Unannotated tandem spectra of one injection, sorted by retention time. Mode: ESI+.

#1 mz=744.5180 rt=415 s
msms = [(87.0465,10),(89.0622,47),(121.0681,18),(124.0845,9),(131.0742,11),(133.0898,100),(134.0933,8),(144.0812,7),(147.0848,13),(149.1002,8),(155.1045,12),(165.0961,17),(166.0964,8),(175.1018,12),(177.1177,54),(199.1319,7),(221.1456,18),(247.2135,56),(248.2172,11),(273.2307,8),(291.2415,54),(292.2445,12)]

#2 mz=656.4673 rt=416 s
msms = [(85.1040,8),(87.0471,11),(89.0630,52),(102.0714,10),(121.0690,29),(124.0852,11),(131.0748,9),(133.0907,100),(134.0950,7),(144.0820,7),(147.0859,17),(149.1012,10),(155.1051,11),(165.0970,21),(175.1032,10),(177.1191,57),(209.1257,8),(221.1473,16),(247.2155,70),(248.2186,13),(291.2433,57),(292.2467,12)]

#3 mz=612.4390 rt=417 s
msms = [(85.1039,9),(87.0472,10),(89.0628,54),(102.0713,10),(121.0693,34),(124.0847,11),(131.0742,8),(133.0908,100),(134.0941,8),(146.0997,7),(147.0854,18),(149.1012,11),(155.1056,12),(165.0971,22),(175.1033,9),(177.1192,55),(209.1256,8),(221.1471,15),(247.2155,69),(248.2182,13),(291.2434,51),(292.2466,12)]

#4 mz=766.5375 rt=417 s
msms = [(87.0478,11),(89.0629,43),(117.0949,7),(121.0689,19),(131.0746,11),(133.0907,100),(146.1000,8),(147.0856,14),(149.1011,13),(155.1049,10),(165.0974,20),(166.0974,8),(175.1028,11),(177.1190,52),(199.1323,7),(221.1468,16),(247.2152,46),(248.2188,9),(291.2431,47),(292.2466,13),(365.1495,9),(766.5361,11)]

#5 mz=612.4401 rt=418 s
msms = [(85.1043,9),(87.0474,11),(89.0630,56),(102.0714,9),(121.0691,36),(124.0857,12),(131.0751,9),(133.0910,100),(134.0944,8),(147.0862,18),(149.1013,10),(155.1056,12),(165.0974,25),(175.1037,10),(177.1195,54),(209.1260,8),(221.1481,16),(247.2156,69),(248.2191,15),(291.2441,51),(292.2477,12),(451.2498,7)]

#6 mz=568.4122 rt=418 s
msms = [(85.1045,13),(87.0473,12),(89.0630,56),(102.0718,9),(121.0696,45),(124.0856,9),(133.0910,100),(147.0860,20),(149.1015,11),(155.1057,9),(165.0975,27),(175.1040,7),(177.1191,48),(221.1471,14),(247.2159,73),(248.2198,12),(291.2440,49),(292.2483,10),(347.1252,22),(407.2212,7),(445.2023,15),(451.2493,8)]

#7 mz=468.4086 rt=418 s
msms = [(71.0892,10),(85.1048,20),(89.0630,65),(97.1052,6),(99.1208,6),(111.1206,5),(113.1371,7),(133.0911,100),(134.0937,9),(149.0654,21),(151.1024,4),(169.2015,4),(177.1191,41),(178.1220,5),(195.1305,9),(213.2296,4),(239.1591,8),(257.2558,4),(283.1870,41),(284.1901,6),(451.3822,24),(452.3857,8)]

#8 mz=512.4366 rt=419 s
msms = [(71.0884,5),(85.1047,16),(89.0631,61),(97.1051,5),(99.1202,6),(111.1200,5),(113.1371,6),(121.0689,7),(133.0910,100),(134.0952,8),(169.2017,5),(177.1192,49),(178.1216,5),(195.1305,5),(221.1471,10),(239.1596,7),(283.1867,8),(301.2869,8),(327.2161,26),(328.2168,4),(495.4114,23),(496.4143,7)]

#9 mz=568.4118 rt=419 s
msms = [(85.1043,12),(87.0474,12),(89.0631,61),(102.0714,10),(121.0691,46),(124.0857,11),(133.0909,100),(147.0858,22),(149.1018,11),(155.1049,9),(165.0976,27),(175.1037,8),(177.1193,52),(209.1253,10),(221.1476,14),(227.2097,9),(247.2156,71),(248.2189,14),(291.2436,45),(292.2478,10),(347.1244,37),(445.2020,18)]

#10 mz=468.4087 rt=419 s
msms = [(71.0883,9),(85.1039,22),(89.0628,62),(90.0671,5),(97.1048,5),(99.1204,8),(111.1207,6),(113.1363,5),(133.0906,100),(134.0950,10),(149.0654,17),(177.1193,42),(195.1291,7),(213.2307,4),(221.1452,5),(239.1577,7),(261.1204,5),(283.1860,43),(284.1883,6),(301.2851,5),(451.3823,25),(452.3850,7)]

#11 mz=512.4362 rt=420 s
msms = [(71.0880,5),(85.1043,15),(89.0629,59),(99.1206,7),(111.1206,6),(113.1355,6),(121.0695,6),(133.0907,100),(134.0947,8),(169.2025,6),(177.1192,48),(178.1231,6),(221.1477,8),(239.1574,8),(247.2157,5),(283.1861,6),(301.2863,5),(327.2154,28),(328.2174,6),(495.4102,22),(496.4132,7),(509.3671,6)]

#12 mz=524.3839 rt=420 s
msms = [(71.0885,8),(85.1043,12),(87.0471,10),(89.0629,60),(102.0718,9),(121.0693,61),(124.0859,9),(133.0910,100),(147.0859,26),(149.1016,12),(163.1178,10),(165.0972,31),(177.1199,50),(209.1263,10),(221.1475,11),(227.2104,18),(247.2154,70),(248.2191,16),(291.2438,40),(292.2470,12),(407.2197,8),(451.2482,8)]

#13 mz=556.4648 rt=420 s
msms = [(85.1039,12),(87.0464,5),(89.0629,56),(99.1206,5),(111.1215,5),(113.1370,5),(121.0694,6),(133.0908,100),(134.0945,6),(169.2020,7),(177.1189,49),(178.1228,5),(221.1471,8),(227.1364,8),(247.2159,6),(257.2565,7),(301.2865,7),(327.2155,5),(371.2446,18),(539.4379,23),(540.4414,9),(556.4666,8)]

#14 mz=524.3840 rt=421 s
msms = [(71.0882,8),(85.1044,16),(87.0472,16),(89.0631,72),(102.0714,11),(121.0691,73),(122.0726,10),(124.0856,14),(133.0906,100),(135.0853,11),(147.0855,30),(149.1017,15),(163.1178,9),(165.0978,36),(177.1190,53),(209.1250,11),(221.1479,12),(227.2095,11),(247.2154,81),(248.2176,15),(291.2439,41),(451.2484,9)]

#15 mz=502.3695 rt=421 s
msms = [(71.0892,10),(85.1048,16),(89.0627,62),(121.0692,93),(122.0715,11),(124.0849,12),(133.0909,100),(135.0853,9),(147.0863,30),(149.1016,13),(163.1189,10),(165.0974,40),(166.0986,10),(177.1188,52),(209.1248,12),(247.2149,84),(248.2179,18),(291.2433,46),(292.2474,11),(407.2205,10),(451.2458,11),(502.3638,32)]

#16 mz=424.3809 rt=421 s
msms = [(71.0888,8),(85.1049,24),(89.0626,82),(97.1045,8),(99.1204,8),(111.1194,6),(127.1523,6),(133.0910,100),(134.0937,6),(151.1026,13),(177.1182,33),(180.9964,7),(195.1290,14),(239.1591,73),(301.1547,7),(335.2022,8),(353.2141,57),(354.2180,10),(371.2242,41),(372.2260,7),(407.3560,21),(408.3586,8)]

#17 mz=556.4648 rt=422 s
msms = [(85.1047,14),(87.0472,5),(89.0629,59),(90.0666,5),(113.1364,6),(117.0947,6),(133.0906,100),(134.0942,8),(169.2021,10),(177.1190,50),(178.1235,5),(221.1473,12),(227.1367,5),(257.2577,6),(261.1207,6),(283.1866,5),(301.2857,6),(327.2130,5),(371.2423,19),(539.4384,26),(540.4406,8),(556.4646,6)]

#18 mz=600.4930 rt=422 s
msms = [(71.0895,4),(85.1047,11),(89.0627,54),(99.1207,6),(111.1205,4),(113.1363,6),(117.0956,5),(131.0761,6),(133.0906,100),(134.0945,7),(169.2018,11),(177.1189,53),(213.2295,6),(221.1474,12),(257.2571,6),(301.2845,6),(365.1504,6),(415.2722,11),(583.4662,24),(584.4684,10),(597.3896,6),(600.4938,13)]

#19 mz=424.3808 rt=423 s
msms = [(71.0882,11),(85.1044,22),(89.0629,62),(97.1069,7),(99.1201,6),(111.1198,7),(133.0905,100),(134.0947,8),(151.1020,11),(169.2018,7),(177.1190,25),(180.9962,8),(195.1299,12),(239.1584,51),(301.1529,18),(335.2072,7),(353.2139,32),(357.2457,6),(371.2234,48),(372.2354,10),(407.3518,21),(408.3524,6)]

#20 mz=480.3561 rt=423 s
msms = [(85.1043,12),(87.0472,8),(89.0629,55),(97.1049,21),(109.1059,9),(111.1208,22),(121.0693,36),(123.1229,8),(125.1368,20),(133.0910,100),(135.0836,8),(147.0856,16),(149.1000,11),(165.0974,20),(177.1191,37),(239.1594,8),(247.2165,32),(283.1873,36),(291.2431,22),(463.3812,14),(477.3031,17),(477.3380,13)]

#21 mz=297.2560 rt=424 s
msms = [(69.0732,8),(79.0597,5),(81.0733,13),(83.0898,6),(91.0582,4),(93.0738,14),(95.0890,30),(97.0692,6),(107.0907,10),(109.1064,18),(121.1071,18),(135.0862,4),(135.1237,13),(141.1354,5),(151.1558,4),(153.1341,27),(169.1665,35),(183.1465,100),(184.1495,10),(215.0335,5),(251.2475,18),(297.2523,5)]

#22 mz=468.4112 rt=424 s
msms = [(71.0888,7),(85.1044,20),(89.0632,74),(90.0666,5),(102.0733,6),(113.1376,5),(117.0962,5),(124.0859,6),(133.0917,100),(134.0952,8),(155.1068,5),(169.2017,5),(177.1200,44),(195.1309,8),(221.1490,6),(239.1589,7),(261.1200,7),(283.1892,24),(284.1894,4),(451.3818,12),(452.3858,5),(465.3372,8)]

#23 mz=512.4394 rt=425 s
msms = [(71.0894,6),(85.1046,15),(87.0486,5),(89.0636,62),(90.0675,3),(97.1052,3),(102.0727,5),(113.1383,4),(124.0864,5),(133.0917,100),(134.0951,7),(146.1007,4),(155.1058,4),(169.2038,6),(177.1197,47),(221.1495,10),(239.1593,4),(283.1861,4),(327.2166,15),(495.4131,12),(496.4147,4),(509.3576,6)]

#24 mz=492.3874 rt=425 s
msms = [(71.0887,8),(83.0895,4),(85.1054,11),(87.0480,11),(89.0637,62),(90.0679,5),(102.0725,12),(117.0961,5),(124.0861,9),(131.0752,6),(133.0918,100),(134.0961,8),(146.1014,5),(155.1066,7),(175.1022,6),(177.1206,47),(178.1241,5),(221.1491,15),(241.2276,52),(411.3458,4),(489.3415,7),(490.3431,5)]

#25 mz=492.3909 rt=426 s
msms = [(71.0897,9),(73.0321,4),(80.0574,5),(85.1052,12),(87.0483,10),(89.0641,63),(90.0686,4),(102.0719,10),(117.0959,6),(124.0868,9),(131.0769,4),(133.0924,100),(134.0970,10),(144.0837,6),(155.1075,8),(175.1060,6),(177.1218,47),(178.1241,5),(221.1496,9),(241.2286,47),(489.3480,8),(490.3423,5)]

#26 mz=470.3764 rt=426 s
msms = [(71.0896,9),(85.1054,16),(87.0483,7),(89.0642,76),(102.0725,4),(124.0878,6),(131.0771,4),(133.0927,100),(134.0954,7),(155.1076,5),(169.2045,5),(177.1214,46),(178.1247,5),(195.1337,5),(221.1506,7),(239.1614,4),(261.1238,7),(283.1908,19),(451.3874,9),(467.3340,6),(467.8389,5),(468.3381,4)]

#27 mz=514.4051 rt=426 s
msms = [(71.0893,6),(85.1053,12),(87.0489,6),(89.0640,61),(102.0722,4),(107.0757,3),(117.0973,5),(124.0867,7),(131.0767,4),(133.0922,100),(134.0955,7),(146.1020,4),(155.1067,4),(169.2040,5),(175.1061,4),(177.1214,46),(178.1249,4),(221.1498,10),(239.1612,3),(283.1883,4),(327.2194,11),(495.4170,9)]

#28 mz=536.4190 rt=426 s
msms = [(71.0891,5),(80.0587,5),(85.1056,11),(87.0482,9),(89.0641,49),(102.0725,12),(117.0971,6),(121.0712,6),(124.0866,10),(131.0762,7),(133.0924,100),(134.0962,7),(144.0839,6),(146.1014,4),(155.1076,9),(175.1057,6),(177.1210,48),(221.1487,12),(241.2289,35),(261.2363,5),(533.3743,9),(533.4198,5)]

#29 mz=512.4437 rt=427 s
msms = [(71.0892,6),(80.0595,4),(85.1055,13),(87.0484,6),(89.0639,66),(102.0728,6),(111.1220,4),(117.0963,5),(124.0862,7),(131.0760,4),(133.0923,100),(134.0961,8),(155.1073,7),(169.2035,5),(177.1212,51),(178.1241,4),(221.1502,11),(239.1605,5),(265.1804,4),(327.2183,12),(495.4160,7),(509.3656,7)]

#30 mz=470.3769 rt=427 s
msms = [(71.0900,9),(85.1056,16),(87.0482,7),(89.0640,71),(90.0679,4),(102.0725,5),(113.1385,4),(124.0865,6),(131.0768,4),(133.0926,100),(134.0967,7),(155.1081,4),(177.1212,46),(178.1246,5),(195.1327,4),(221.1503,9),(261.1228,7),(283.1901,14),(427.3427,4),(451.3863,5),(467.3402,4),(467.8345,3)]

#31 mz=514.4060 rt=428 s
msms = [(71.0888,5),(80.0588,4),(85.1052,12),(87.0482,7),(89.0639,61),(90.0685,4),(99.1214,4),(102.0727,8),(113.1385,3),(117.0969,5),(124.0870,7),(131.0767,5),(133.0926,100),(134.0966,7),(144.0845,5),(146.1021,4),(155.1069,8),(175.1054,4),(177.1212,46),(221.1498,10),(327.2188,9),(495.4168,5)]

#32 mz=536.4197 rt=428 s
msms = [(71.0897,6),(85.1056,9),(87.0482,9),(89.0641,61),(102.0725,8),(117.0968,6),(124.0865,11),(131.0765,5),(133.0927,100),(134.0963,7),(144.0851,6),(146.1013,6),(155.1072,10),(166.1000,5),(177.1214,52),(221.1501,12),(241.2294,28),(261.2355,5),(265.1786,4),(533.3726,5),(533.4202,7),(534.3746,4)]

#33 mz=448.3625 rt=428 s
msms = [(71.0897,13),(80.0597,7),(85.1057,14),(87.0475,8),(89.0642,70),(97.1068,5),(102.0723,8),(117.0966,6),(124.0868,8),(131.0765,5),(133.0927,100),(134.0957,8),(144.0853,7),(177.1217,47),(221.1500,12),(241.2285,35),(277.1092,5),(375.2205,8),(419.1978,4),(419.2462,5),(445.3147,4),(445.3623,13)]

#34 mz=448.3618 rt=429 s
msms = [(71.0905,11),(85.1057,16),(87.0485,7),(89.0640,75),(90.0693,7),(102.0724,7),(117.0958,4),(124.0867,7),(133.0925,100),(134.0971,5),(144.0826,6),(155.1080,5),(175.1088,5),(177.1212,44),(221.1503,9),(241.2300,34),(289.1763,5),(333.2085,5),(375.2223,7),(445.3151,5),(445.3644,21),(446.3641,5)]

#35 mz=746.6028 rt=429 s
msms = [(71.0894,5),(85.1055,9),(89.0641,40),(99.1213,5),(111.1226,4),(113.1377,7),(117.0965,7),(127.1542,6),(131.0766,6),(133.0924,100),(134.0962,7),(175.1054,6),(177.1211,53),(178.1245,6),(221.1496,15),(265.1785,6),(271.2760,6),(315.3065,10),(547.3619,6),(729.5743,25),(730.5784,13),(746.6022,58)]

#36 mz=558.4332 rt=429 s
msms = [(80.0586,5),(85.1052,11),(87.0477,8),(89.0640,59),(102.0727,9),(117.0973,5),(124.0867,8),(131.0771,6),(133.0923,100),(134.0956,6),(144.0840,5),(146.1006,8),(155.1079,8),(166.0990,4),(175.1057,5),(177.1212,55),(178.1237,4),(183.2212,4),(221.1500,13),(265.1799,5),(371.2473,5),(556.3824,4)]

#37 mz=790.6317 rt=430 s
msms = [(85.1053,9),(89.0639,43),(99.1217,6),(113.1380,8),(117.0967,9),(127.1543,7),(131.0767,6),(133.0924,100),(134.0958,8),(175.1051,6),(177.1210,57),(178.1252,5),(183.2197,5),(221.1494,16),(265.1779,7),(271.2771,7),(309.2058,5),(315.3054,9),(591.3899,6),(773.6039,26),(774.6072,12),(790.6317,74)]

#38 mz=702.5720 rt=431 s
msms = [(71.0889,6),(85.1054,13),(87.0482,4),(89.0639,54),(99.1218,6),(111.1218,5),(113.1376,8),(117.0965,7),(127.1538,8),(131.0757,5),(133.0921,100),(134.0955,8),(177.1207,54),(178.1246,5),(221.1489,15),(265.1776,7),(271.2769,6),(315.3049,9),(503.3319,10),(685.5448,28),(686.5486,13),(702.5724,44)]

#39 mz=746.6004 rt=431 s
msms = [(85.1053,10),(89.0639,43),(99.1211,6),(113.1377,8),(117.0962,8),(127.1539,7),(131.0760,5),(133.0921,100),(134.0957,7),(175.1052,5),(177.1207,58),(178.1246,5),(183.2192,5),(221.1494,16),(265.1783,6),(271.2772,7),(309.2068,5),(315.3062,9),(547.3604,7),(729.5734,27),(730.5760,12),(746.6011,62)]

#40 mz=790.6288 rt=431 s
msms = [(85.1051,10),(89.0637,40),(99.1212,6),(113.1376,8),(117.0961,9),(127.1540,8),(131.0763,7),(133.0921,100),(134.0958,7),(177.1208,56),(178.1244,6),(183.2198,6),(221.1490,16),(227.2479,5),(265.1781,8),(271.2771,7),(309.2064,6),(315.3057,10),(591.3898,6),(773.6028,26),(774.6053,13),(790.6298,76)]

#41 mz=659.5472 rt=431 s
msms = [(71.0891,4),(85.1051,11),(89.0639,45),(99.1215,4),(111.1222,5),(113.1374,7),(117.0962,5),(127.1542,6),(133.0921,100),(134.0958,7),(177.1206,50),(178.1245,4),(183.2196,5),(221.1491,15),(265.1777,5),(271.2768,6),(309.2054,4),(315.3054,7),(459.3027,14),(641.5164,30),(642.5203,10),(659.5466,12)]

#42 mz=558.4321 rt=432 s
msms = [(85.1056,10),(87.0488,6),(89.0637,54),(90.0673,4),(102.0727,8),(117.0966,4),(124.0873,7),(127.1533,4),(131.0756,6),(133.0920,100),(134.0965,6),(144.0832,6),(146.1019,6),(155.1069,8),(166.0981,5),(175.1058,5),(177.1206,41),(178.1239,5),(199.1347,4),(221.1490,12),(227.1388,5),(371.2467,7)]

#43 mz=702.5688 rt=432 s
msms = [(71.0890,5),(85.1047,11),(87.0474,4),(89.0633,48),(99.1209,6),(111.1211,5),(113.1369,6),(117.0961,7),(127.1533,7),(133.0914,100),(134.0949,7),(177.1199,51),(178.1236,5),(221.1480,13),(227.2474,5),(265.1761,6),(271.2754,6),(315.3038,8),(503.3303,9),(685.5420,27),(686.5452,12),(702.5696,46)]

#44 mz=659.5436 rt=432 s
msms = [(71.0891,5),(85.1048,12),(89.0634,45),(99.1208,5),(111.1214,4),(113.1370,7),(117.0960,6),(127.1533,7),(133.0914,100),(134.0951,6),(177.1197,53),(178.1237,4),(183.2189,5),(221.1481,13),(227.2474,4),(265.1764,5),(271.2759,5),(315.3039,7),(459.3008,13),(641.5130,30),(642.5184,10),(659.5446,11)]

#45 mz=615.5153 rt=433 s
msms = [(71.0891,6),(85.1048,12),(89.0634,48),(99.1207,6),(111.1211,5),(113.1369,7),(117.0958,6),(127.1530,6),(133.0914,100),(134.0951,6),(177.1197,51),(178.1230,4),(183.2188,4),(221.1480,12),(265.1757,5),(271.2765,5),(315.3041,7),(371.2437,4),(415.2728,18),(597.4854,28),(598.4889,10),(615.5168,8)]

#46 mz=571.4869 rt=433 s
msms = [(71.0892,6),(85.1046,13),(89.0634,50),(99.1210,5),(111.1215,5),(113.1371,6),(117.0957,4),(127.1532,6),(133.0914,100),(134.0952,6),(177.1199,48),(178.1234,4),(183.2186,4),(221.1479,11),(271.2746,5),(283.1879,4),(315.3033,6),(327.2157,5),(371.2448,23),(372.2477,4),(553.4566,28),(554.4608,9)]

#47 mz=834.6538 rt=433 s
msms = [(85.1052,9),(87.0478,5),(89.0633,42),(113.1371,9),(117.0957,11),(127.1533,9),(131.0756,7),(133.0915,100),(134.0952,8),(161.1247,5),(175.1041,7),(177.1198,58),(178.1231,5),(183.2188,9),(221.1478,16),(227.2473,7),(265.1763,7),(271.2751,9),(315.3033,11),(817.6268,25),(818.6295,12),(834.6543,88)]

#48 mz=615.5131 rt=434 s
msms = [(71.0886,6),(85.1041,14),(89.0630,55),(99.1203,6),(111.1211,5),(113.1364,7),(117.0952,6),(127.1531,7),(133.0909,100),(134.0941,8),(177.1192,49),(178.1225,4),(183.2180,4),(221.1473,11),(227.2461,4),(265.1760,4),(271.2745,6),(315.3029,7),(415.2714,16),(597.4834,29),(598.4863,10),(615.5134,7)]

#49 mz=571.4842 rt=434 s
msms = [(71.0885,7),(85.1045,14),(89.0630,50),(99.1204,6),(111.1211,4),(113.1370,7),(117.0951,4),(127.1531,6),(133.0909,100),(134.0943,7),(177.1191,49),(178.1230,4),(221.1474,10),(271.2742,5),(283.1865,5),(315.3014,6),(327.2149,5),(371.2433,21),(372.2459,4),(553.4542,28),(554.4576,10),(571.4846,4)]

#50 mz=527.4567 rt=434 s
msms = [(71.0885,8),(85.1043,16),(89.0631,55),(99.1209,4),(111.1201,4),(113.1368,6),(117.0951,3),(127.1529,5),(133.0909,100),(134.0943,6),(177.1192,43),(178.1225,3),(183.2173,3),(221.1468,7),(239.1586,6),(271.2752,3),(283.1868,8),(315.3024,5),(327.2150,29),(328.2186,4),(509.4265,25),(510.4286,7)]

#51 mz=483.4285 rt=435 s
msms = [(71.0882,9),(85.1045,20),(89.0630,65),(90.0663,3),(97.1042,3),(99.1200,4),(111.1211,6),(113.1364,6),(127.1523,5),(133.0909,100),(134.0946,6),(151.1028,3),(177.1191,41),(178.1224,4),(195.1302,7),(221.1472,4),(239.1578,11),(283.1867,45),(284.1902,8),(450.3047,5),(465.3979,25),(466.3995,5)]

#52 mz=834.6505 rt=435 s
msms = [(85.1044,8),(89.0628,41),(99.1202,5),(113.1364,8),(117.0954,10),(127.1529,8),(131.0749,7),(133.0908,100),(134.0944,6),(161.1238,5),(175.1035,7),(177.1190,56),(178.1221,5),(183.2184,14),(221.1472,17),(227.2453,7),(265.1754,7),(271.2744,9),(315.3026,11),(817.6236,23),(818.6262,12),(834.6506,83)]

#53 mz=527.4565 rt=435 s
msms = [(71.0884,9),(85.1042,17),(89.0629,64),(99.1203,6),(111.1206,4),(113.1365,7),(117.0951,3),(127.1531,6),(133.0908,100),(134.0939,6),(177.1188,44),(178.1221,3),(221.1470,7),(227.2460,3),(239.1584,6),(271.2740,4),(283.1863,7),(315.3019,5),(327.2143,29),(328.2186,5),(509.4261,25),(510.4304,7)]

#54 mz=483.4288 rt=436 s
msms = [(71.0884,10),(85.1041,21),(89.0630,65),(90.0661,3),(97.1044,4),(99.1202,5),(111.1208,5),(113.1365,6),(127.1532,6),(133.0909,100),(134.0945,7),(151.1030,3),(177.1191,43),(178.1232,3),(195.1296,8),(221.1485,4),(239.1580,10),(283.1869,46),(284.1908,6),(450.3047,3),(465.3972,26),(466.4016,6)]

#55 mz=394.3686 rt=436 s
msms = [(71.0889,15),(83.0877,3),(85.1043,38),(86.1076,5),(89.0630,87),(90.0647,5),(97.1044,9),(99.1199,3),(100.1235,4),(107.0739,7),(111.1206,5),(113.1373,4),(133.0908,92),(134.0936,7),(151.1023,19),(177.1191,19),(178.1222,4),(195.1301,100),(196.1346,10),(377.3426,27),(378.3450,4),(392.3021,3)]

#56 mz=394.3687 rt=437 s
msms = [(71.0886,25),(85.1041,43),(89.0631,100),(90.0670,8),(97.1057,4),(99.1207,6),(107.0740,9),(109.1058,3),(111.1222,4),(113.1377,7),(125.1397,3),(127.1509,4),(133.0908,94),(134.0927,6),(151.1030,27),(177.1187,22),(195.1301,95),(196.1338,6),(197.1357,3),(373.2429,4),(377.3412,26),(378.3450,6)]

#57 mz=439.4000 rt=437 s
msms = [(71.0884,15),(85.1043,32),(87.0455,3),(89.0628,85),(97.1042,3),(99.1201,6),(107.0736,4),(111.1206,5),(113.1366,3),(127.1534,4),(133.0908,100),(134.0941,8),(151.1026,10),(177.1197,30),(178.1210,3),(195.1298,14),(239.1585,64),(240.1606,6),(377.3421,3),(406.2718,3),(421.3700,25),(422.3729,7)]

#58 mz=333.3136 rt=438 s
msms = [(105.0376,29),(149.0653,100),(150.0687,13)]

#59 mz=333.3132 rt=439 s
msms = [(85.1043,3),(105.0376,25),(106.0414,3),(149.0650,100),(150.0680,13)]

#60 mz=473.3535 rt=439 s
msms = [(71.0888,5),(73.0315,5),(80.0574,3),(85.1042,10),(87.0471,8),(89.0627,69),(102.0710,16),(117.0955,5),(124.0855,10),(131.0753,5),(133.0907,100),(134.0946,8),(144.0814,5),(146.0996,3),(155.1061,8),(175.1041,4),(177.1199,45),(178.1237,5),(221.1453,6),(289.1729,6),(333.2028,7),(377.2314,4)]

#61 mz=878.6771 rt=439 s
msms = [(85.1047,8),(87.0472,6),(89.0630,41),(113.1364,7),(117.0948,12),(127.1530,8),(131.0752,7),(133.0907,100),(134.0943,6),(161.1237,5),(175.1032,8),(177.1188,59),(178.1223,6),(183.2179,20),(221.1471,16),(227.2459,7),(265.1754,8),(271.2741,13),(315.3022,12),(861.6508,21),(862.6548,11),(878.6780,90)]

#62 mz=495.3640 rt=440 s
msms = [(71.0884,7),(73.0316,6),(80.0578,7),(85.1045,12),(87.0476,7),(89.0628,70),(102.0711,10),(103.0425,9),(117.0948,6),(124.0850,13),(131.0737,8),(133.0909,100),(134.0949,12),(144.0830,6),(146.0996,6),(155.1057,8),(175.1031,5),(177.1190,50),(178.1225,6),(221.1477,11),(289.1722,6),(333.2030,9)]

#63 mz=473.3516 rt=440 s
msms = [(71.0885,8),(73.0321,8),(80.0574,5),(85.1035,10),(87.0473,7),(89.0627,82),(90.0664,4),(102.0722,12),(117.0956,4),(124.0848,14),(131.0754,6),(133.0909,100),(134.0942,8),(144.0815,6),(155.1053,8),(177.1187,44),(178.1212,7),(221.1468,10),(289.1736,7),(333.2003,9),(377.2288,6),(471.3560,4)]

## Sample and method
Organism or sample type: Homo sapiens
MS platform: impact
Material: feces
Method: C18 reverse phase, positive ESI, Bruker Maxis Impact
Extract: methanol-water (1:1)
Clinical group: type 1 diabetes
Dataset: SEED Grants - - Fecal
